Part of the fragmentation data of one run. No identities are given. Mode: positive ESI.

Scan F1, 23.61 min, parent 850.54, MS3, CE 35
strong (>30%): 832.568 833.514
medium (5-30%): 582.324 815.614 583.493 713.544 472.363 609.536 361.342 720.420

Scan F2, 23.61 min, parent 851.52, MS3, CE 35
strong (>30%): 833.331 834.496 583.335
medium (5-30%): 815.778 816.653 454.337 356.991 362.384 614.576 581.989

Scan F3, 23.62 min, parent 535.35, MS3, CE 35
strong (>30%): 389.201 239.202 407.267 371.479 518.339
medium (5-30%): 257.363 390.300 240.166 260.139 517.298

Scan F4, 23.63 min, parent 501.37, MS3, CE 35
strong (>30%): 483.610 484.433 416.241 373.277
medium (5-30%): 466.265 355.347 336.309 398.490 399.292 467.058

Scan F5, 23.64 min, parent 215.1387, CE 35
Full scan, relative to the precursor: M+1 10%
strong (>30%): 115.993
weak (<5%): 71.875

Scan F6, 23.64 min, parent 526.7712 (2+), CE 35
strong (>30%): 850.536 851.513
medium (5-30%): 518.024 802.544 203.096 474.306 751.570 785.430 251.185 424.926

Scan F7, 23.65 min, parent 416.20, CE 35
strong (>30%): 409.851 247.137 398.887 200.063 363.709 341.699 404.009 129.005 315.274 157.002

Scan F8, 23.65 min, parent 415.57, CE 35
strong (>30%): 403.958 363.784 244.226 157.007 315.294 129.067 364.821 397.062
medium (5-30%): 406.932 226.181

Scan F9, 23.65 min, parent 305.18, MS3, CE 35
strong (>30%): 262.220 288.094
medium (5-30%): 190.053 259.140 158.026 244.248
weak (<5%): 139.944 201.209 112.106 242.156

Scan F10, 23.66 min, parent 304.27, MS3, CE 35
strong (>30%): 262.245 245.112 287.166 288.234
medium (5-30%): 259.184 244.090 158.072
weak (<5%): 270.069 112.054 276.130

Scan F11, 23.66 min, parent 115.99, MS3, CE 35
strong (>30%): 69.859

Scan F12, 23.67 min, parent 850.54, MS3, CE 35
strong (>30%): 832.504 833.507 582.393
medium (5-30%): 600.406 583.338 722.351 594.518 713.509 361.484 593.536

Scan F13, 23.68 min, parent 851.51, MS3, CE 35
strong (>30%): 833.488 834.559
medium (5-30%): 583.457 832.242 362.277 601.413 823.816 582.714 823.199 584.549

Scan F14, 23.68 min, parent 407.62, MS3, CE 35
strong (>30%): 398.726
medium (5-30%): 399.430 200.180 183.126
weak (<5%): 325.687 247.343 373.982 358.427 377.445 400.123

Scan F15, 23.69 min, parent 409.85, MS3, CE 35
strong (>30%): 282.782 398.324 290.812 391.568 244.458 388.643 129.060 399.680 180.879
medium (5-30%): 316.347

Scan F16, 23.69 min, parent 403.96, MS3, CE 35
strong (>30%): 352.079 398.145 291.918 128.788 282.613 374.542
medium (5-30%): 378.371 315.323 227.225 353.830

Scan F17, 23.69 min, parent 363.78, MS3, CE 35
strong (>30%): 199.700 315.441 356.256 129.068 244.486
medium (5-30%): 216.240

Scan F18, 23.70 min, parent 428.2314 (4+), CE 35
strong (>30%): 489.882 528.003 391.985 565.339 417.139 522.213 568.947
medium (5-30%): 384.986 380.721 379.885

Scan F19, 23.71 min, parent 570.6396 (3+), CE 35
strong (>30%): 512.917 734.230 647.237
medium (5-30%): 521.827 509.620 507.125 244.097 725.298 464.244 693.465

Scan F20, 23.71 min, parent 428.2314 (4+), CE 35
strong (>30%): 489.934 565.385 528.011 569.089 391.971 417.135 385.134
medium (5-30%): 522.655 522.052 380.294

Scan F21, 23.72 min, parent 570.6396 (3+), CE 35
strong (>30%): 512.978 734.238 647.298
medium (5-30%): 522.124 509.591 244.202 735.133 725.197 507.121 693.434

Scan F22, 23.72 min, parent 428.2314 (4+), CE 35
strong (>30%): 489.895 417.201 565.195 569.130 392.070 522.371 527.808 385.095
medium (5-30%): 379.870 528.545

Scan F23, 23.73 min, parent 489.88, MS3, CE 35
strong (>30%): 431.966
medium (5-30%): 425.965 388.073 474.789
weak (<5%): 452.726 447.582 456.413 251.159 426.683 416.716

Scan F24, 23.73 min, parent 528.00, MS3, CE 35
strong (>30%): 469.859 489.748
medium (5-30%): 490.525 431.706 464.420 444.795
weak (<5%): 513.468 432.328 483.735 504.528

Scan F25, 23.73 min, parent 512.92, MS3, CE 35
strong (>30%): 464.208 244.190 501.053
medium (5-30%): 455.085 365.275 497.895 488.970 458.548 498.496 470.427

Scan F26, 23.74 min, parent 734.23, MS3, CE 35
strong (>30%): 647.150
medium (5-30%): 725.221 638.391 693.566
weak (<5%): 716.395 720.603 675.398 582.810 639.090 726.274

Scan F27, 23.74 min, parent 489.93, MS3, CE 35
strong (>30%): 431.833 426.039
medium (5-30%): 387.958 456.720 338.488 432.487 447.612
weak (<5%): 474.868 453.133 477.840

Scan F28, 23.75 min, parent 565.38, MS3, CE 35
strong (>30%): 507.231 501.725
medium (5-30%): 556.268 497.930 500.922 553.843 507.860 347.304 502.451 550.143

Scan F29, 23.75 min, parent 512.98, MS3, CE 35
strong (>30%): 464.336 244.108 501.247
medium (5-30%): 365.623 436.399 454.848 489.359 429.540 497.893 470.391

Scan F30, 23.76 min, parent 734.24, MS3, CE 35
strong (>30%): 647.233
medium (5-30%): 725.221 638.740 693.472 648.111 716.617
weak (<5%): 638.094 675.597 670.101 564.390

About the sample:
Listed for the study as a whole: food metagenome, blank sample
MS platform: LTQ-FT (Thermo Fisher Scientific)
This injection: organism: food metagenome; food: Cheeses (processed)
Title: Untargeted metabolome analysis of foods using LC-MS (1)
